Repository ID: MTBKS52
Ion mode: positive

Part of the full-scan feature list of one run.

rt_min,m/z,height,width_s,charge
5.83,579.133,4.6e1,4,-
5.83,468.234,1.4e1,3,-
5.84,142.966,1.0e1,6,-
5.84,154.999,1.1e1,4,-
5.87,115.964,1.7e1,4,-
5.87,145.931,1.6e1,11,-
5.87,158.001,1.4e1,7,-
5.87,130.007,1.1e1,3,-
5.88,1543.780,9.1e0,4,-
5.88,143.960,8.1e0,3,-
5.89,139.026,1.0e1,5,-
5.90,158.006,1.4e1,4,-
5.91,112.515,8.1e0,2,-
5.91,171.147,8.1e0,4,-
5.92,171.999,1.5e1,4,-
5.94,139.041,2.2e1,4,-
5.94,121.029,1.5e1,3,-
5.94,233.987,9.1e0,3,-
5.95,341.143,1.1e1,4,-
5.95,158.004,1.0e1,4,-
5.97,171.993,2.1e1,4,-
5.97,112.962,1.4e1,17,-
5.98,169.976,2.0e1,18,-
5.99,100.509,1.1e1,12,-
5.99,111.517,9.8e0,5,-
6.00,139.988,1.2e1,7,-
6.00,117.963,1.1e1,4,-
6.00,114.973,1.4e1,4,-
6.01,154.991,1.5e1,6,-
6.01,143.959,1.0e1,7,-
6.03,303.887,9.1e0,8,-
6.04,139.991,1.2e1,7,-
6.05,699.184,4.8e1,5,-
6.05,114.969,1.5e1,3,-
6.05,169.981,1.5e1,5,-
6.06,775.220,2.4e1,3,-
6.07,469.114,1.6e1,3,-
6.07,241.888,1.0e1,6,-
6.07,631.159,1.0e1,6,-
6.08,659.204,2.7e1,4,-
6.09,145.935,1.5e1,5,-
6.09,100.508,1.4e1,16,-
6.09,131.971,9.1e0,3,-
6.11,139.986,1.2e1,6,-
6.16,115.966,1.7e1,21,-
6.17,145.932,1.7e1,6,-
6.17,143.955,1.1e1,4,-
6.18,154.989,2.0e1,2,-
6.19,159.966,9.6e0,7,-
6.20,141.962,3.9e1,4,-
6.20,139.020,1.0e1,7,-
6.21,111.985,2.4e1,9,-
6.21,114.973,1.4e1,13,-
6.21,236.945,1.2e1,5,-
6.21,126.963,1.0e1,7,-
6.26,171.997,1.6e1,8,-
6.27,111.521,1.0e1,11,-
6.28,186.957,4.2e1,2,-
6.28,159.965,1.4e1,4,-
6.29,111.988,2.4e1,3,-
6.29,156.974,1.0e1,5,-
6.30,110.020,1.8e1,9,-
6.32,689.214,3.2e1,5,-
6.32,430.130,1.8e1,5,-
6.32,154.993,1.7e1,12,-
6.32,613.145,1.0e1,5,-
6.33,111.985,2.3e1,6,-
6.33,179.142,1.1e1,4,-
6.35,156.966,1.3e1,8,-
6.37,117.963,8.1e0,5,-
6.38,143.963,1.2e1,7,-
6.39,171.995,2.0e1,10,-
6.40,169.979,1.7e1,9,-
6.40,112.964,1.2e1,6,-
6.41,141.962,4.5e1,19,-
6.41,139.026,9.1e0,10,-
6.44,130.006,9.1e0,4,-
6.45,111.521,9.1e0,4,-
6.46,115.964,2.1e1,6,-
6.47,169.981,1.8e1,6,-
6.48,142.967,8.1e0,5,-
6.49,158.002,9.1e0,5,-
6.51,139.990,1.4e1,14,-
6.52,154.987,1.6e1,6,-
6.53,100.508,1.5e1,17,-
6.53,143.961,1.5e1,8,-
6.56,171.999,1.2e1,5,-
6.58,258.888,1.1e1,4,-
6.59,141.959,4.9e1,9,-
6.59,158.008,1.4e1,11,-
6.60,186.958,4.7e1,4,-
6.60,145.928,1.3e1,5,-
6.60,156.968,1.3e1,12,-
6.61,115.967,1.8e1,6,-
6.62,158.003,1.1e1,4,-
6.64,186.960,4.6e1,23,-
6.65,111.519,1.1e1,8,-
6.66,145.933,1.2e1,9,-
6.67,159.966,1.0e1,5,-
6.68,114.969,1.3e1,6,-
